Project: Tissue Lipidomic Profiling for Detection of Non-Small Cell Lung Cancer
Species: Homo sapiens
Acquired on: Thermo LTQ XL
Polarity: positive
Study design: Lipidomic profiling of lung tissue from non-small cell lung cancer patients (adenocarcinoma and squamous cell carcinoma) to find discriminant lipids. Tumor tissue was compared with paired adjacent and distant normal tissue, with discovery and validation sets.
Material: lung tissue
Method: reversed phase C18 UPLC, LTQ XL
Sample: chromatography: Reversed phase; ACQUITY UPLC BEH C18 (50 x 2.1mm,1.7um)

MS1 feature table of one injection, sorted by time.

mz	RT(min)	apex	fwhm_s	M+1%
102.128	0.29	3.4e5	45	-
121.123	0.36	8.2e4	21	-
204.125	0.57	2.8e6	16	8
162.114	0.57	1.6e6	16	6
358.206	0.57	6.2e5	12	-
162.114	0.63	1.6e6	12	6
166.088	0.63	6.7e5	20	-
137.047	0.63	6.1e5	16	-
175.121	0.63	1.9e5	24	-
123.056	0.63	1.3e5	20	-
133.106	0.63	1.2e5	20	-
120.066	0.63	1.1e5	25	-
218.213	0.63	9.7e4	25	-
146.119	0.63	8.4e4	16	-
130.051	0.63	7.2e4	16	-
144.103	0.63	6.6e4	20	-
148.062	0.70	5.8e5	12	-
147.079	0.70	7.3e4	24	-
274.277	0.77	1.7e7	16	7
104.107	0.77	5.4e6	20	5
288.292	0.77	4.6e6	16	-
275.280	0.77	3.0e6	20	-
112.087	0.77	1.7e6	16	6
453.174	0.77	1.0e6	12	-
230.251	0.77	9.9e5	12	-
362.332	0.77	5.6e5	12	4
319.306	0.77	5.2e5	24	-
244.267	0.77	4.2e5	12	-
296.260	0.77	2.3e5	12	-
147.114	0.77	1.8e5	20	-
156.079	0.77	6.8e4	33	-
288.295	0.83	9.5e5	20	-
116.072	0.83	1.4e5	33	-
316.327	0.90	1.7e6	13	-
112.088	0.90	1.1e6	16	8
296.264	0.90	8.5e5	13	19
118.088	0.90	7.0e5	29	4
336.236	0.90	2.8e5	13	8
318.246	0.90	2.6e5	16	-
148.062	0.90	2.3e5	33	-
320.262	0.90	2.2e5	16	11
272.300	0.90	2.2e5	13	-
112.088	0.97	9.5e5	17	-
104.108	0.97	9.1e5	21	4
298.279	0.97	5.8e5	17	17
520.349	0.97	2.7e5	13	-
332.321	0.97	1.9e5	17	-
282.284	0.97	1.1e5	17	-
324.295	0.97	1.0e5	13	5
400.350	1.04	2.3e6	13	-
300.295	1.04	3.0e5	13	-
426.365	1.11	8.7e5	17	-
352.327	1.11	2.4e5	13	13
278.253	1.11	2.0e5	17	-
326.310	1.11	1.8e5	13	-
308.300	1.11	8.3e4	21	-
496.347	1.18	3.0e6	17	27
522.363	1.18	5.3e5	17	-
254.252	1.18	9.7e4	13	-
134.046	1.18	6.8e4	79	-
550.453	1.18	6.4e4	21	48
312.367	1.25	3.2e5	13	-
280.268	1.32	3.1e6	17	20
559.528	1.32	1.0e6	17	41
408.299	1.32	3.7e5	21	-
302.250	1.32	2.9e5	13	-
297.294	1.32	6.4e4	17	-
104.108	1.39	3.5e5	29	-
429.383	1.39	2.7e5	13	-
583.333	1.39	2.2e5	13	-
354.342	1.39	1.6e5	13	-
102.128	1.39	1.4e5	25	5
464.319	1.39	1.3e5	13	-
237.095	1.39	8.4e4	25	-
384.353	1.39	7.8e4	25	3
184.076	1.39	7.3e4	38	-
428.380	1.46	9.9e5	13	1
104.108	1.46	4.0e5	21	-
454.395	1.46	2.5e5	21	-
391.290	1.46	8.1e4	21	6
256.267	1.53	7.2e5	17	-
282.283	1.60	7.9e6	21	20
304.265	1.60	8.4e5	17	19
228.199	1.60	6.5e5	25	13
173.135	1.60	2.0e5	8	10
524.379	1.67	4.8e5	21	1
525.382	1.67	1.1e5	21	5
282.290	1.67	7.2e4	17	7
563.559	1.74	2.6e6	17	40
482.331	1.74	7.4e5	21	24
408.315	1.74	1.4e5	8	5
209.156	1.74	6.8e4	25	-
163.150	1.74	6.7e4	21	-
244.194	1.81	2.9e5	17	12
299.309	1.81	1.5e5	22	13
102.128	1.95	1.9e5	22	-
121.123	1.95	6.5e4	13	-
466.334	2.02	4.2e5	12	24
177.036	2.02	1.1e5	20	-
628.201	2.03	1.0e5	9	34
